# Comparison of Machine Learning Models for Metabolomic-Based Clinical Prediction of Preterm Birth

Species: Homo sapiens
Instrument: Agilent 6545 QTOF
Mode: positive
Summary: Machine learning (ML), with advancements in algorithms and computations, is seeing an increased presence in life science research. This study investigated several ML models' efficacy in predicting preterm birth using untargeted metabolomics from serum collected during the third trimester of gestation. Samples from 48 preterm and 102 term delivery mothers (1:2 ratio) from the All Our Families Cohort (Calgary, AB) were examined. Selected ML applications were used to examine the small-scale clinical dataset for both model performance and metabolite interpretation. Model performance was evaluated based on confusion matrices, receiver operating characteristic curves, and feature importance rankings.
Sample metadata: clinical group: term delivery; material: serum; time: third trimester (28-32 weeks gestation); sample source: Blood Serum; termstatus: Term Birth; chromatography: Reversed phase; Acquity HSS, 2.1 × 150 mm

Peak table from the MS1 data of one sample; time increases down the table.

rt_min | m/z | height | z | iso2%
10.23 | 702.443 | 7.3e2 | 2 | -
10.24 | 446.786 | 2.9e3 | - | -
10.24 | 319.224 | 2.9e3 | 1 | -
10.24 | 561.381 | 2.1e3 | 2 | -
10.24 | 544.336 | 1.3e3 | 1 | -
10.24 | 280.654 | 8.5e2 | - | -
10.24 | 461.284 | 7.4e2 | - | -
10.25 | 522.354 | 3.8e3 | 1 | -
10.25 | 552.364 | 8.0e2 | - | -
10.25 | 474.306 | 6.4e2 | - | -
10.25 | 699.966 | 6.1e2 | - | -
10.26 | 558.402 | 6.5e2 | 2 | -
10.27 | 560.880 | 3.4e3 | - | -
10.27 | 345.166 | 2.2e3 | - | -
10.27 | 250.178 | 6.0e2 | - | -
10.28 | 287.197 | 1.3e3 | - | -
10.28 | 564.360 | 1.3e3 | - | -
10.29 | 422.295 | 1.2e3 | 2 | -
10.29 | 424.773 | 2.7e3 | - | -
10.29 | 825.553 | 2.5e3 | 1 | -
10.29 | 680.431 | 1.1e3 | 2 | -
10.29 | 677.953 | 8.3e2 | 2 | -
10.30 | 204.138 | 1.0e3 | - | -
10.30 | 536.389 | 7.7e2 | - | -
10.30 | 243.136 | 5.7e2 | - | -
10.31 | 541.846 | 3.2e3 | 2 | -
10.31 | 421.794 | 2.9e3 | - | -
10.32 | 820.597 | 9.6e2 | 1 | -
10.33 | 530.353 | 8.7e2 | - | -
10.33 | 655.940 | 1.3e3 | 2 | -
10.34 | 538.867 | 3.9e3 | 1 | -
10.34 | 413.280 | 5.6e2 | - | -
10.34 | 178.089 | 2.7e3 | 2 | -
10.34 | 586.451 | 1.2e3 | - | -
10.34 | 502.289 | 9.9e2 | - | -
10.35 | 591.407 | 4.3e3 | 1 | -
10.35 | 198.602 | 9.4e2 | - | -
10.36 | 539.368 | 2.3e3 | - | -
10.36 | 480.307 | 2.7e3 | 1 | -
10.36 | 291.161 | 9.0e2 | 2 | -
10.36 | 157.576 | 7.0e2 | - | -
10.36 | 319.187 | 5.6e2 | - | -
10.37 | 438.297 | 1.7e3 | - | -
10.37 | 460.279 | 7.9e2 | - | -
10.37 | 333.165 | 7.7e2 | - | -
10.37 | 354.263 | 6.8e2 | - | -
10.37 | 658.418 | 1.7e3 | 2 | -
10.37 | 224.093 | 1.2e3 | 2 | -
10.37 | 416.164 | 1.1e3 | - | -
10.37 | 347.182 | 1.0e3 | - | -
10.37 | 639.385 | 6.5e2 | - | -
10.37 | 203.580 | 6.1e2 | - | -
10.37 | 253.143 | 5.7e2 | - | -
10.38 | 399.175 | 2.8e3 | 1 | -
10.38 | 328.179 | 2.0e3 | 2 | -
10.38 | 393.158 | 1.8e3 | 1 | -
10.38 | 795.541 | 9.6e2 | - | -
10.38 | 221.117 | 8.7e2 | - | -
10.38 | 389.146 | 5.8e2 | - | -
10.38 | 333.146 | 2.6e3 | 1 | -
10.38 | 249.185 | 1.9e3 | - | -
10.38 | 311.163 | 6.5e2 | - | -
10.39 | 409.265 | 9.6e2 | 2 | -
10.40 | 285.153 | 1.4e3 | 2 | -
10.40 | 569.299 | 7.1e2 | - | -
10.40 | 548.378 | 3.8e3 | 1 | 6
10.40 | 531.352 | 3.1e3 | 1 | 19
10.41 | 516.854 | 4.3e3 | 2 | -
10.41 | 513.341 | 1.1e3 | 1 | -
10.41 | 365.135 | 6.7e2 | - | -
10.41 | 576.409 | 6.4e2 | - | -
10.42 | 399.780 | 9.7e2 | - | -
10.42 | 489.338 | 9.2e2 | - | -
10.42 | 514.376 | 7.9e2 | - | -
10.43 | 402.259 | 3.5e3 | 2 | -
10.43 | 263.198 | 3.0e3 | 1 | -
10.43 | 341.208 | 1.2e3 | - | -
10.43 | 247.227 | 8.5e2 | - | -
10.43 | 781.527 | 4.0e3 | 1 | 8
10.43 | 445.312 | 1.9e3 | 1 | -
10.43 | 636.906 | 1.6e3 | - | -
10.44 | 776.571 | 1.2e3 | 1 | -
10.44 | 508.337 | 9.4e2 | - | -
10.44 | 308.279 | 8.5e2 | - | -
10.44 | 291.252 | 6.2e2 | - | -
10.44 | 533.149 | 1.1e3 | - | -
10.44 | 336.310 | 5.9e2 | - | -
10.45 | 352.305 | 6.5e2 | - | -
10.45 | 636.405 | 2.2e3 | 1 | -
10.45 | 633.927 | 1.5e3 | 2 | -
10.45 | 289.641 | 9.5e2 | 2 | -
10.45 | 517.857 | 8.9e2 | - | -
10.47 | 104.107 | 8.6e2 | - | -
10.48 | 70.991 | 9.7e2 | - | -
10.48 | 502.326 | 5.9e2 | - | -
10.49 | 476.321 | 3.3e3 | 1 | -
10.49 | 294.206 | 2.2e3 | 1 | -
10.49 | 504.348 | 1.9e3 | 1 | -
10.49 | 480.344 | 1.7e3 | - | -
10.49 | 459.294 | 1.5e3 | 1 | -
10.49 | 249.125 | 7.6e2 | - | -
10.50 | 482.359 | 2.3e3 | - | -
10.50 | 221.117 | 1.4e3 | - | -
10.50 | 509.982 | 5.6e2 | 3 | -
10.52 | 498.321 | 1.2e3 | - | -
10.53 | 495.342 | 2.2e3 | 2 | -
10.53 | 486.328 | 8.1e2 | - | -
10.54 | 614.392 | 3.3e3 | 2 | -
10.54 | 611.914 | 2.2e3 | 2 | -
10.54 | 625.395 | 6.6e2 | - | -
10.54 | 542.425 | 5.8e2 | - | -
10.55 | 494.841 | 4.2e3 | - | -
10.55 | 547.380 | 2.1e3 | - | -
10.55 | 738.504 | 1.5e3 | - | -
10.55 | 732.545 | 1.2e3 | - | -
10.56 | 492.363 | 6.9e2 | - | -
10.57 | 495.307 | 6.8e2 | - | -
10.57 | 581.369 | 6.6e2 | - | -
10.57 | 321.239 | 6.1e2 | - | -
10.59 | 289.214 | 6.8e2 | - | -
10.59 | 380.245 | 8.7e2 | - | -
10.60 | 537.339 | 6.8e2 | - | -
10.61 | 593.382 | 8.9e2 | - | -
10.61 | 380.747 | 5.6e2 | - | -
10.62 | 317.208 | 8.6e2 | - | -
10.62 | 401.265 | 7.2e2 | - | -
10.62 | 480.631 | 6.4e2 | 3 | -
10.63 | 493.312 | 8.2e2 | 1 | -
10.63 | 361.234 | 7.2e2 | - | -
10.63 | 470.350 | 6.6e2 | - | -
10.63 | 405.260 | 5.7e2 | - | -
10.63 | 399.199 | 9.9e2 | - | -
10.63 | 449.286 | 7.7e2 | - | -
10.64 | 592.379 | 3.8e3 | 2 | -
10.64 | 91.008 | 6.7e2 | - | -
10.64 | 236.164 | 1.5e3 | - | -
10.64 | 587.423 | 6.0e2 | - | -
10.65 | 589.901 | 2.6e3 | 2 | -
10.65 | 927.619 | 7.9e2 | 1 | -
10.65 | 472.828 | 4.0e3 | 2 | -
10.65 | 421.232 | 3.4e3 | 1 | -
10.65 | 178.581 | 3.3e3 | 2 | -
10.65 | 399.250 | 1.6e3 | - | -
10.65 | 296.153 | 8.8e2 | - | -
10.66 | 262.144 | 2.4e3 | 1 | -
10.66 | 199.094 | 2.1e3 | 2 | -
10.66 | 161.096 | 8.8e2 | - | -
10.66 | 473.831 | 6.4e2 | - | -
10.67 | 478.979 | 6.0e2 | - | -
10.68 | 464.312 | 1.2e3 | 2 | -
10.68 | 709.451 | 6.3e2 | 2 | -
10.69 | 283.224 | 9.4e2 | - | -
10.70 | 688.519 | 1.0e3 | 1 | -
10.70 | 687.438 | 9.3e2 | 2 | -
10.70 | 565.410 | 5.9e2 | 2 | -
10.70 | 568.890 | 6.9e2 | - | -
10.70 | 685.462 | 6.2e2 | - | -
10.71 | 693.475 | 3.9e3 | 1 | 6
10.71 | 567.888 | 3.3e3 | 2 | -
10.71 | 570.867 | 2.5e3 | 1 | -
10.72 | 157.083 | 6.6e2 | - | -
10.73 | 684.960 | 8.0e2 | 1 | -
10.73 | 503.354 | 7.5e2 | - | -
10.73 | 465.956 | 5.8e2 | - | -
10.74 | 327.250 | 6.9e2 | - | -
10.74 | 371.276 | 6.8e2 | - | -
10.75 | 450.814 | 3.1e3 | - | -
10.75 | 454.295 | 7.9e2 | - | -
10.76 | 451.316 | 1.5e3 | 2 | -
10.77 | 883.593 | 1.0e3 | 1 | -
10.77 | 571.368 | 9.2e2 | - | -
10.77 | 421.255 | 5.6e2 | - | -
10.78 | 663.449 | 7.6e2 | - | -
10.78 | 442.301 | 5.9e2 | - | -
10.80 | 335.124 | 1.2e3 | - | -
10.81 | 367.187 | 1.0e3 | 1 | -
10.81 | 567.349 | 9.2e2 | 1 | -
10.81 | 665.425 | 1.5e3 | 2 | -
10.81 | 662.947 | 1.1e3 | - | -
10.82 | 546.877 | 7.4e2 | - | -
10.84 | 537.361 | 6.4e2 | - | -
10.85 | 545.875 | 3.2e3 | 2 | -
10.85 | 548.854 | 2.8e3 | - | -
10.85 | 409.198 | 2.6e3 | 1 | -
10.85 | 429.303 | 8.9e2 | - | -
10.85 | 508.375 | 7.3e2 | - | -
10.85 | 543.397 | 6.2e2 | - | -
10.86 | 438.287 | 1.2e3 | - | -
10.87 | 650.451 | 6.8e2 | - | -
10.88 | 840.571 | 6.2e2 | - | -
10.88 | 438.789 | 5.8e2 | - | -
10.89 | 431.279 | 3.4e3 | 2 | -
10.89 | 428.802 | 1.8e3 | - | -
10.89 | 314.305 | 2.1e3 | 1 | -
10.89 | 649.448 | 2.1e3 | - | -
10.89 | 644.493 | 6.9e2 | - | -
10.90 | 641.436 | 9.8e2 | - | -
10.90 | 834.612 | 6.4e2 | - | -
10.90 | 643.914 | 1.3e3 | 2 | -
10.91 | 269.247 | 2.4e3 | 1 | -
